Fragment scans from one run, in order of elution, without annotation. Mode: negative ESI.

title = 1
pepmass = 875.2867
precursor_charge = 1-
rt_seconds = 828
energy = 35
#m/z,Relative
533.0969,1.000
645.0429,0.578
650.5753,0.493
777.2098,0.322
683.2661,0.219
$$$$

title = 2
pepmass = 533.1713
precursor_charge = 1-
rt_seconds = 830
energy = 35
#m/z,Relative
190.9900,1.000
$$$$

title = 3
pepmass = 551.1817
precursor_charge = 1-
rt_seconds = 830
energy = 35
#m/z,Relative
209.0674,1.000
$$$$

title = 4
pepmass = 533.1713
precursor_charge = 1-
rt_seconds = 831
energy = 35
#m/z,Relative
191.0112,1.000
192.0551,0.561
341.8322,0.011
$$$$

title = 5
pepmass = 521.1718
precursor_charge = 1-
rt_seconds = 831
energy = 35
#m/z,Relative
179.0854,1.000
209.1053,0.269
311.1074,0.174
191.1414,0.044
503.0939,0.040
328.9656,0.027
423.0099,0.027
273.2031,0.027
160.9982,0.018
436.2961,0.012
$$$$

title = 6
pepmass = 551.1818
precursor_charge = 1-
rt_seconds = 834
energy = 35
#m/z,Relative
209.0153,1.000
$$$$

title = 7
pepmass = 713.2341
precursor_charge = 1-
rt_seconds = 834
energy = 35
#m/z,Relative
209.0824,1.000
503.1271,0.594
$$$$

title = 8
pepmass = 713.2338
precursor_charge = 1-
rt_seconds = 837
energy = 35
#m/z,Relative
209.0640,1.000
503.1466,0.472
$$$$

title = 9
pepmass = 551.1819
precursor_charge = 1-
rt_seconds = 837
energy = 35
#m/z,Relative
209.0122,1.000
$$$$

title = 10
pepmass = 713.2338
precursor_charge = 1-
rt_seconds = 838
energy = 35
#m/z,Relative
209.0555,1.000
503.4249,0.817
504.2964,0.382
325.1039,0.246
210.1352,0.234
684.2651,0.174
279.1039,0.114
615.8975,0.076
670.5461,0.064
$$$$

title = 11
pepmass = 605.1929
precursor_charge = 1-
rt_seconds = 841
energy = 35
#m/z,Relative
573.2181,1.000
415.2650,0.162
265.1632,0.159
283.1855,0.114
544.2939,0.074
397.2565,0.071
317.1615,0.056
529.2978,0.046
511.2980,0.045
329.1176,0.042
587.1889,0.037
472.2183,0.033
545.3277,0.029
215.0177,0.026
485.1802,0.024
555.2224,0.022
247.1844,0.021
263.0942,0.019
377.1993,0.016
245.1109,0.016
526.1703,0.016
349.2364,0.014
$$$$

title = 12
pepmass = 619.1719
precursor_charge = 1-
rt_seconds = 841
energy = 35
#m/z,Relative
587.1975,1.000
429.1141,0.930
543.2302,0.571
471.2711,0.371
601.2259,0.297
525.2393,0.100
411.1411,0.087
453.1374,0.060
575.1987,0.049
569.2313,0.042
317.2103,0.037
393.2433,0.024
308.9660,0.022
321.1592,0.019
493.2025,0.016
361.1309,0.014
507.2546,0.014
511.2037,0.013
499.1174,0.012
339.1636,0.012
421.2918,0.010
$$$$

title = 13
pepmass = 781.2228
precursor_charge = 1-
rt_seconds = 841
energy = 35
#m/z,Relative
749.4677,1.000
615.6058,0.222
351.1228,0.200
629.0563,0.147
633.3397,0.124
591.4937,0.124
456.8028,0.117
763.2900,0.110
531.4734,0.096
505.2620,0.075
382.7971,0.075
$$$$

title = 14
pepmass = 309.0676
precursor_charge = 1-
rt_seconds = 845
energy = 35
#m/z,Relative
275.1782,1.000
257.0870,0.861
291.1505,0.616
160.9602,0.119
179.0900,0.098
144.9844,0.094
129.0679,0.089
181.1482,0.079
274.1237,0.073
290.0997,0.058
213.0193,0.048
133.0150,0.025
215.1532,0.022
245.1587,0.014
199.1284,0.012
187.0608,0.012
169.0059,0.011
$$$$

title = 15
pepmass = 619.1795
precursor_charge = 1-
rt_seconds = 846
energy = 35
#m/z,Relative
587.2426,1.000
429.1923,0.939
543.2181,0.579
471.1520,0.358
601.2181,0.313
525.1995,0.093
411.2033,0.070
453.2482,0.067
309.0930,0.049
575.3136,0.040
569.1068,0.032
317.1235,0.028
361.2296,0.027
507.2897,0.022
499.2556,0.021
393.1453,0.017
310.2047,0.016
511.0363,0.016
421.2915,0.015
339.2147,0.015
311.1681,0.014
275.0824,0.013
$$$$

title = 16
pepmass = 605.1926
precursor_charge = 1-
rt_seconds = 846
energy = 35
#m/z,Relative
573.1674,1.000
415.1754,0.136
265.1833,0.130
283.1711,0.115
544.2213,0.085
317.1384,0.077
397.1327,0.062
587.2316,0.057
329.1555,0.042
511.3872,0.040
472.1570,0.038
555.3614,0.038
529.3051,0.036
485.2155,0.035
545.2952,0.034
247.1727,0.030
215.0305,0.029
205.0826,0.026
173.1401,0.023
471.2383,0.022
543.3493,0.022
526.2651,0.020
$$$$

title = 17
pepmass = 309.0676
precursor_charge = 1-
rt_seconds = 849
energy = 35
#m/z,Relative
275.0930,1.000
257.0757,0.816
291.0410,0.609
160.9899,0.110
180.9423,0.094
129.0599,0.092
145.0100,0.087
179.0938,0.082
274.0957,0.075
289.9664,0.060
213.1251,0.048
133.0999,0.039
198.9834,0.021
214.9403,0.020
147.1138,0.014
187.0481,0.011
233.0836,0.011
$$$$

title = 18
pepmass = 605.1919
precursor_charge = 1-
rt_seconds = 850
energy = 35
#m/z,Relative
573.2071,1.000
415.2747,0.160
265.1474,0.159
283.1383,0.121
397.2173,0.099
544.3013,0.065
317.1020,0.064
329.1292,0.056
587.2667,0.053
529.2270,0.045
545.2318,0.042
485.2017,0.035
215.0855,0.031
472.1688,0.029
429.3635,0.026
247.0269,0.025
555.1192,0.024
245.2129,0.024
173.0501,0.022
511.1813,0.021
263.0788,0.018
377.2686,0.017
$$$$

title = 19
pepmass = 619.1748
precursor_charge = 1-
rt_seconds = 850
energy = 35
#m/z,Relative
587.1537,1.000
429.2349,0.946
543.2325,0.597
471.2786,0.357
601.1553,0.295
525.2737,0.105
411.1429,0.074
453.1641,0.068
569.2363,0.048
309.1590,0.033
575.2444,0.031
493.1447,0.023
321.1296,0.018
317.1301,0.015
310.1378,0.014
393.2319,0.014
339.2595,0.013
499.2014,0.012
311.2272,0.012
421.2129,0.012
379.2228,0.011
507.1682,0.010
$$$$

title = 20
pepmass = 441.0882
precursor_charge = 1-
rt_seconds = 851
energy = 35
#m/z,Relative
397.2189,1.000
379.1687,0.896
175.0261,0.623
193.0954,0.207
264.8018,0.173
423.0686,0.112
309.0009,0.057
337.3203,0.041
220.8327,0.035
325.0466,0.033
242.9414,0.033
351.3923,0.026
405.2059,0.025
374.7910,0.022
321.1587,0.022
241.0675,0.020
353.6515,0.020
339.0526,0.020
307.2574,0.015
160.9621,0.014
187.1583,0.013
311.1890,0.013
$$$$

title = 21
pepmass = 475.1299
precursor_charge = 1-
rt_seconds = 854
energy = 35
#m/z,Relative
457.1182,1.000
385.0448,0.601
394.9178,0.577
347.0643,0.469
337.0915,0.454
339.3075,0.301
205.0863,0.256
281.3204,0.253
355.0777,0.241
344.9934,0.237
431.1635,0.186
443.2238,0.178
164.9054,0.143
303.1408,0.141
312.8848,0.134
275.1803,0.125
413.0097,0.117
459.3651,0.110
438.5103,0.100
341.1840,0.066
$$$$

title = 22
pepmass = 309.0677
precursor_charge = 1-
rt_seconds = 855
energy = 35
#m/z,Relative
275.1070,1.000
257.0873,0.922
291.0449,0.704
145.0504,0.117
181.0513,0.111
161.0152,0.103
129.0445,0.099
179.1046,0.081
290.2771,0.071
213.1171,0.063
133.0686,0.031
215.0614,0.023
199.1012,0.017
147.0974,0.015
245.1536,0.015
232.9669,0.014
187.0567,0.013
169.1252,0.011
$$$$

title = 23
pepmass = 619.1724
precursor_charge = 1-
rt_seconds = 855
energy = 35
#m/z,Relative
429.2219,1.000
587.1422,0.952
543.2732,0.565
471.2228,0.332
601.1824,0.316
525.1877,0.097
453.2583,0.066
411.1904,0.066
575.3040,0.047
569.2392,0.036
393.1833,0.032
308.9822,0.024
317.1295,0.024
343.1400,0.016
507.2390,0.015
442.9290,0.014
321.1963,0.013
489.1687,0.012
457.2137,0.012
493.0735,0.012
587.7626,0.010
$$$$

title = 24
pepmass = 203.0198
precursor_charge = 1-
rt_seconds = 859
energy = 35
#m/z,Relative
97.0493,1.000
141.0004,0.844
114.9828,0.413
68.9210,0.405
184.9555,0.175
158.9601,0.124
72.9376,0.123
87.0386,0.115
128.9842,0.100
116.9334,0.052
98.9917,0.046
78.9773,0.039
84.9968,0.036
112.9229,0.030
70.9439,0.029
111.1009,0.028
166.9091,0.019
122.8834,0.014
$$$$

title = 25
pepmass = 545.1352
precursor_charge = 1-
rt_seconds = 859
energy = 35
#m/z,Relative
203.1038,1.000
431.1475,0.139
413.2169,0.082
333.0854,0.063
351.2625,0.059
503.2176,0.021
272.9894,0.019
423.3105,0.018
527.3115,0.018
447.3007,0.017
276.8696,0.016
425.1868,0.014
410.7630,0.011
$$$$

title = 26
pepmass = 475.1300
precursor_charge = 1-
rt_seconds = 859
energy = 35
#m/z,Relative
457.4594,1.000
456.7526,0.446
429.2321,0.232
205.2015,0.169
343.1474,0.105
375.1919,0.104
313.2828,0.100
347.1130,0.091
385.0160,0.068
441.2993,0.068
377.1245,0.067
329.1677,0.064
378.2815,0.063
157.1555,0.051
285.1794,0.047
245.2273,0.044
355.3943,0.039
366.9459,0.039
305.3771,0.039
175.0507,0.039
395.2123,0.035
$$$$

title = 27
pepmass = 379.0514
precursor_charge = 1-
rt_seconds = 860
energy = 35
#m/z,Relative
341.1194,1.000
203.0834,0.738
319.0434,0.724
335.1347,0.607
360.9496,0.561
132.9667,0.485
343.1133,0.118
291.2242,0.117
180.9702,0.113
262.9854,0.103
317.2625,0.099
241.0154,0.098
207.2009,0.088
115.0977,0.087
215.0621,0.081
330.8165,0.067
226.9724,0.060
245.0008,0.059
216.8491,0.058
271.2542,0.057
130.9958,0.050
205.0301,0.048
$$$$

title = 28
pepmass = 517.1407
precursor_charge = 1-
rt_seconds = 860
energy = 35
#m/z,Relative
429.1370,1.000
337.1678,0.261
340.9201,0.238
499.0201,0.185
408.8208,0.126
361.2023,0.125
425.2415,0.120
225.2460,0.102
369.2390,0.087
389.1027,0.078
401.1207,0.069
313.2697,0.064
342.6787,0.064
$$$$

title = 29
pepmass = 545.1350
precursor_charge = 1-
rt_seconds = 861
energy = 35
#m/z,Relative
202.9974,1.000
333.0226,0.128
431.0781,0.116
413.0615,0.066
351.3228,0.035
272.9491,0.028
341.1075,0.014
440.7335,0.013
485.0497,0.011
446.9796,0.010
$$$$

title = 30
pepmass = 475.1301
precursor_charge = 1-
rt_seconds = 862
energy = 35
#m/z,Relative
457.1264,1.000
337.2492,0.186
177.0911,0.182
387.2084,0.139
379.1234,0.130
268.8909,0.127
262.9541,0.122
204.8350,0.115
338.9331,0.111
438.4657,0.101
385.2268,0.087
280.0987,0.081
369.2545,0.073
313.2347,0.069
133.1688,0.062
168.8732,0.060
299.3027,0.060
459.4227,0.056
371.8982,0.044
202.9576,0.044
401.1769,0.036
346.3303,0.036
$$$$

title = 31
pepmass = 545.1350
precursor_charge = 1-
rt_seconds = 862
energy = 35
#m/z,Relative
203.1358,1.000
204.0434,0.455
351.1672,0.280
432.0411,0.270
503.2241,0.204
333.0599,0.149
431.2304,0.123
405.0838,0.117
414.0161,0.096
485.2021,0.095
441.8524,0.091
478.0145,0.083
527.8048,0.078
352.1807,0.077
365.1238,0.060
347.0217,0.054
256.9345,0.051
412.9836,0.048
526.1769,0.031
447.0450,0.031
511.6011,0.025
$$$$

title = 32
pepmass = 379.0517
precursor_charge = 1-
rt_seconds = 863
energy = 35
#m/z,Relative
341.1850,1.000
319.0058,0.734
203.1324,0.632
335.1102,0.297
361.0039,0.219
193.1058,0.166
132.9707,0.154
334.0487,0.140
242.9280,0.124
188.9360,0.078
305.2987,0.075
281.0466,0.066
273.1284,0.065
217.0968,0.058
343.0141,0.055
287.1869,0.044
260.9195,0.041
206.9925,0.037
275.2936,0.035
257.1908,0.033
115.1297,0.031
187.0920,0.029
$$$$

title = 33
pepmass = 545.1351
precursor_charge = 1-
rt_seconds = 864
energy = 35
#m/z,Relative
203.0771,1.000
333.1212,0.076
413.1229,0.049
431.1917,0.038
351.1386,0.035
447.2162,0.016
526.6823,0.015
503.3395,0.010
411.1660,0.010
$$$$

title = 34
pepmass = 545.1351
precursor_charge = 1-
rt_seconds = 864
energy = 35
#m/z,Relative
414.1391,1.000
203.1214,0.978
204.0865,0.702
337.9760,0.655
413.0800,0.583
429.2593,0.484
334.3484,0.389
514.4614,0.363
351.0819,0.267
432.1958,0.221
487.2653,0.184
354.2141,0.173
424.0567,0.161
340.1605,0.114
$$$$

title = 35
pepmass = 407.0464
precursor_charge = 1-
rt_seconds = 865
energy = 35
#m/z,Relative
202.9789,1.000
389.1591,0.349
308.9302,0.180
363.0092,0.134
241.0872,0.103
259.1614,0.090
319.0380,0.086
361.3075,0.081
269.2423,0.064
133.0857,0.046
370.8750,0.042
373.0395,0.039
235.1056,0.033
369.2791,0.031
272.9315,0.029
284.9886,0.029
260.9002,0.029
305.1203,0.022
275.0902,0.018
165.9371,0.018
$$$$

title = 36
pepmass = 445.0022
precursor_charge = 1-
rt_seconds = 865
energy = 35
#m/z,Relative
202.9983,1.000
241.0004,0.014
427.0371,0.013
$$$$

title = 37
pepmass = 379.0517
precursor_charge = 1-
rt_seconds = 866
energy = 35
#m/z,Relative
341.1079,1.000
202.9124,0.718
318.9407,0.649
335.1230,0.403
132.8959,0.217
229.0536,0.198
243.1371,0.163
217.1162,0.130
361.0912,0.127
316.9462,0.109
256.9179,0.109
221.0307,0.095
343.0616,0.094
291.0084,0.069
258.8709,0.066
273.1812,0.064
302.9432,0.058
345.0928,0.054
192.9406,0.054
348.9411,0.053
313.1116,0.050
262.9090,0.038
$$$$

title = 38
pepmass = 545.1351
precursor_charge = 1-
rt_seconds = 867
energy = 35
#m/z,Relative
203.0198,1.000
333.0762,0.944
204.1320,0.925
431.1473,0.910
527.9214,0.877
366.0206,0.805
390.0929,0.746
511.1282,0.626
273.0546,0.358
502.3107,0.284
363.3036,0.257
432.1221,0.257
297.2859,0.240
411.6902,0.198
485.1791,0.155
$$$$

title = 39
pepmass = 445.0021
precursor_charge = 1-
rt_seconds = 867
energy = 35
#m/z,Relative
202.9652,1.000
241.0413,0.013
427.0759,0.011
$$$$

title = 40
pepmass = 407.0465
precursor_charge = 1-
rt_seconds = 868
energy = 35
#m/z,Relative
203.0724,1.000
389.0588,0.274
309.1697,0.213
258.9288,0.133
235.1849,0.058
287.2076,0.056
317.1834,0.056
371.0382,0.035
347.4308,0.033
275.0561,0.032
363.1086,0.032
345.2804,0.027
136.0834,0.024
129.1265,0.024
331.0032,0.022
327.0027,0.020
377.2794,0.019
277.2673,0.017
306.3396,0.016
291.1798,0.016
$$$$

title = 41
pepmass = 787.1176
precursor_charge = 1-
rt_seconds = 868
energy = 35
#m/z,Relative
444.9755,1.000
426.8113,0.162
582.8715,0.132
521.3253,0.108
768.7824,0.065
485.2446,0.062
488.9368,0.048
603.4151,0.046
655.0367,0.041
434.9897,0.039
355.1281,0.035
713.2818,0.030
545.0328,0.030
507.0368,0.026
601.0378,0.023
241.0274,0.021
383.2747,0.019
611.5946,0.019
$$$$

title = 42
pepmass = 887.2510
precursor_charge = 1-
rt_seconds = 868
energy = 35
#m/z,Relative
645.2543,1.000
665.2709,0.101
683.3221,0.051
421.1879,0.036
833.1714,0.021
639.0963,0.019
513.3561,0.015
545.0197,0.012
827.3239,0.010
$$$$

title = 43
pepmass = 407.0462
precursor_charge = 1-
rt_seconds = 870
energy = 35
#m/z,Relative
203.0296,1.000
389.0338,0.195
259.0790,0.065
309.2232,0.058
245.2583,0.046
363.2253,0.042
241.1127,0.024
243.9005,0.024
216.9561,0.024
345.1123,0.023
275.2651,0.023
299.1611,0.022
347.2627,0.020
291.3054,0.017
361.4378,0.013
311.0187,0.012
280.6881,0.011
230.9801,0.011
359.1662,0.011
$$$$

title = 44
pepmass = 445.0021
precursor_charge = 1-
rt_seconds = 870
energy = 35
#m/z,Relative
202.9582,1.000
241.0239,0.012
$$$$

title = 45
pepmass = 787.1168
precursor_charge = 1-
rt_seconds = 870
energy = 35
#m/z,Relative
445.0508,1.000
426.8963,0.249
582.9621,0.228
241.0499,0.108
443.9971,0.092
592.7531,0.083
521.2005,0.078
708.6913,0.063
683.1110,0.057
253.0235,0.043
585.2358,0.034
713.0623,0.034
315.1585,0.034
371.0397,0.032
347.2330,0.030
479.4462,0.024
549.0625,0.020
769.1283,0.020
$$$$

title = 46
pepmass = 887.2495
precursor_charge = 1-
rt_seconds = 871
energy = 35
#m/z,Relative
645.1827,1.000
703.1299,0.043
321.2362,0.027
416.9234,0.025
485.1299,0.020
375.3409,0.017
513.1539,0.014
782.8305,0.012
$$$$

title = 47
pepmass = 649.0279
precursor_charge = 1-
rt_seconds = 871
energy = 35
#m/z,Relative
445.0748,1.000
588.1420,0.480
616.1473,0.378
606.2106,0.268
427.0347,0.264
617.1943,0.144
589.2288,0.119
415.3754,0.109
264.8755,0.100
514.8567,0.091
574.3040,0.088
398.3193,0.075
569.2178,0.057
283.1938,0.052
443.3734,0.044
433.3334,0.042
307.2875,0.038
605.3041,0.037
607.1772,0.037
630.6030,0.036
416.3101,0.034
203.0760,0.033
$$$$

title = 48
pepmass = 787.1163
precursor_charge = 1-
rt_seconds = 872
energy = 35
#m/z,Relative
445.0035,1.000
427.1261,0.299
583.2907,0.197
520.9249,0.140
653.1422,0.134
240.8948,0.120
383.1346,0.111
656.2881,0.074
507.1434,0.061
471.5023,0.037
479.3671,0.031
769.0845,0.029
768.4523,0.028
565.0333,0.027
743.2686,0.023
314.9689,0.015
$$$$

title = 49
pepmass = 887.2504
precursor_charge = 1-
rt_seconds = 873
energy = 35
#m/z,Relative
645.3398,1.000
485.3734,0.043
682.8812,0.038
474.7492,0.037
303.0928,0.029
567.2924,0.029
417.1075,0.025
585.1122,0.024
525.3537,0.020
644.1413,0.018
579.0685,0.015
512.9883,0.014
789.0131,0.013
682.0575,0.011
$$$$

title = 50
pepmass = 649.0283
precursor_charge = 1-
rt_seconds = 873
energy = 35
#m/z,Relative
445.0947,1.000
588.3104,0.562
616.3192,0.335
606.2593,0.282
426.9608,0.168
607.3187,0.137
415.2350,0.133
398.2843,0.100
630.2953,0.086
574.1344,0.085
604.3011,0.084
617.2409,0.083
515.1187,0.082
513.2011,0.075
631.2540,0.074
540.2416,0.071
380.2722,0.071
559.1014,0.069
383.2251,0.059
305.2024,0.056
511.7675,0.051
329.3008,0.049
$$$$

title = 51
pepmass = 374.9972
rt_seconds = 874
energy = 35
#m/z,Relative
203.0031,1.000
132.9563,0.155
240.9738,0.084
357.0930,0.032
115.0063,0.016
314.9520,0.012
312.9894,0.012
$$$$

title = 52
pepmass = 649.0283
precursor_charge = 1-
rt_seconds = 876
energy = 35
#m/z,Relative
445.0793,1.000
606.2474,0.839
588.1979,0.804
427.0475,0.385
616.2240,0.362
589.3350,0.310
607.3459,0.170
569.1970,0.144
509.0099,0.138
630.1680,0.129
631.2288,0.125
617.1393,0.116
415.0538,0.111
462.8394,0.103
515.1734,0.101
444.3992,0.098
551.0345,0.097
398.1616,0.087
305.1507,0.087
266.1827,0.084
397.0826,0.076
399.0076,0.069
$$$$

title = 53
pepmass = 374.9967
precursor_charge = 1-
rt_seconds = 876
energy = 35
#m/z,Relative
203.0325,1.000
133.0635,0.156
241.0502,0.059
114.9953,0.018
357.0824,0.017
315.0206,0.013
$$$$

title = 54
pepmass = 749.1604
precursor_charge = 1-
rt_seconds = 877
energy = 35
#m/z,Relative
625.1336,1.000
545.2005,0.179
660.9661,0.080
500.3282,0.061
473.4231,0.054
483.0146,0.041
645.3674,0.031
647.3198,0.027
506.8834,0.027
467.3332,0.022
468.7983,0.021
626.2899,0.021
673.5944,0.021
410.3977,0.014
599.1721,0.014
649.2742,0.014
633.1479,0.012
$$$$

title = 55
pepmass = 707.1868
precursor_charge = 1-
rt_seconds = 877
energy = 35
#m/z,Relative
203.1051,1.000
544.6591,0.082
689.3254,0.061
573.5635,0.054
642.9379,0.049
663.1368,0.047
488.1868,0.044
416.4075,0.040
608.4189,0.040
609.0521,0.036
440.8607,0.036
572.9326,0.030
602.9841,0.026
590.5675,0.024
460.1715,0.023
502.9427,0.021
290.8418,0.020
$$$$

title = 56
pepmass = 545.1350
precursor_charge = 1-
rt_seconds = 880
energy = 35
#m/z,Relative
413.0157,1.000
205.2029,0.260
202.9808,0.224
375.1318,0.104
343.2286,0.074
355.1855,0.058
241.0097,0.055
529.1646,0.052
437.0609,0.048
204.0213,0.045
503.5411,0.042
305.2787,0.031
350.8412,0.020
400.1983,0.017
318.9590,0.017
401.2308,0.010
$$$$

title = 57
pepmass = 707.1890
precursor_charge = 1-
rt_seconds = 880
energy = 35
#m/z,Relative
203.0100,1.000
660.7978,0.126
609.2017,0.118
503.2293,0.078
365.1525,0.069
569.3073,0.064
399.2427,0.061
543.4590,0.043
381.2798,0.040
499.1337,0.040
321.0507,0.037
605.3644,0.037
514.8506,0.035
341.1905,0.035
356.8931,0.035
689.1616,0.027
500.8829,0.026
583.2191,0.023
$$$$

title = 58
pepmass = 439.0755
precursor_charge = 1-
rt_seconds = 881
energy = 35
#m/z,Relative
305.1447,1.000
421.1988,0.244
257.1574,0.186
259.1029,0.177
381.3672,0.172
341.0281,0.170
203.0333,0.163
309.2721,0.160
310.3741,0.128
351.1054,0.117
244.8470,0.090
246.9613,0.087
240.1977,0.080
319.1869,0.064
395.2996,0.061
274.0867,0.055
261.2493,0.050
323.0176,0.045
173.0632,0.042
169.0826,0.039
234.8605,0.036
218.9055,0.031
$$$$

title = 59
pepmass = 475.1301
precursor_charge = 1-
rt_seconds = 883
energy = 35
#m/z,Relative
371.1234,1.000
457.3947,0.979
347.1999,0.856
385.0453,0.811
456.7342,0.703
341.3651,0.578
307.1912,0.430
338.9376,0.429
329.1528,0.333
241.3025,0.243
343.1987,0.219
397.2521,0.198
228.8326,0.186
242.9255,0.137
413.6516,0.137
428.9151,0.129
353.0311,0.124
281.2375,0.111
$$$$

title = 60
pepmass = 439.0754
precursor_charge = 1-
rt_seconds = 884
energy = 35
#m/z,Relative
304.9824,1.000
421.2585,0.491
309.1497,0.265
341.1625,0.210
245.0567,0.141
300.8886,0.117
241.0116,0.107
275.0593,0.107
259.0838,0.106
211.1136,0.092
247.0139,0.090
276.9512,0.085
387.1258,0.073
367.0779,0.068
315.3642,0.061
339.2817,0.058
334.9542,0.044
257.1567,0.034
394.1656,0.034
419.3683,0.030
405.1691,0.029
155.0334,0.028
$$$$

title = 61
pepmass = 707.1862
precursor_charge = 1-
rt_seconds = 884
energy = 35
#m/z,Relative
202.9904,1.000
545.0963,0.153
530.9608,0.125
573.1617,0.100
605.2556,0.079
395.0791,0.078
503.1353,0.070
603.1824,0.064
455.2521,0.062
543.3255,0.061
689.2740,0.058
608.7434,0.056
601.1518,0.048
425.2281,0.043
559.1006,0.030
462.8757,0.026
347.3320,0.026
$$$$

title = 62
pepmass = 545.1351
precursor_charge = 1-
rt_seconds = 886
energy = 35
#m/z,Relative
203.0737,1.000
431.0631,0.026
471.1843,0.015
$$$$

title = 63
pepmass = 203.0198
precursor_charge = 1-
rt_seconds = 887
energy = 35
#m/z,Relative
96.9845,1.000
140.9503,0.792
115.0083,0.420
69.0167,0.378
185.0562,0.133
86.9769,0.118
129.0419,0.111
72.9024,0.104
159.0142,0.102
78.9570,0.052
116.9986,0.034
110.9995,0.030
99.0383,0.028
123.0184,0.026
85.0502,0.024
113.0363,0.024
71.0322,0.018
130.9781,0.017
167.0360,0.014
$$$$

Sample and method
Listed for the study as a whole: Petroselinum crispum, blank sample
Acquired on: LTQ-FT (Thermo Fisher Scientific)
This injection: cultivar: Paramount; tissue: shoot; treatment: greenhouse grown, 15N labeled; organism: Petroselinum crispum
Data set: LC-MS analysis of parsley
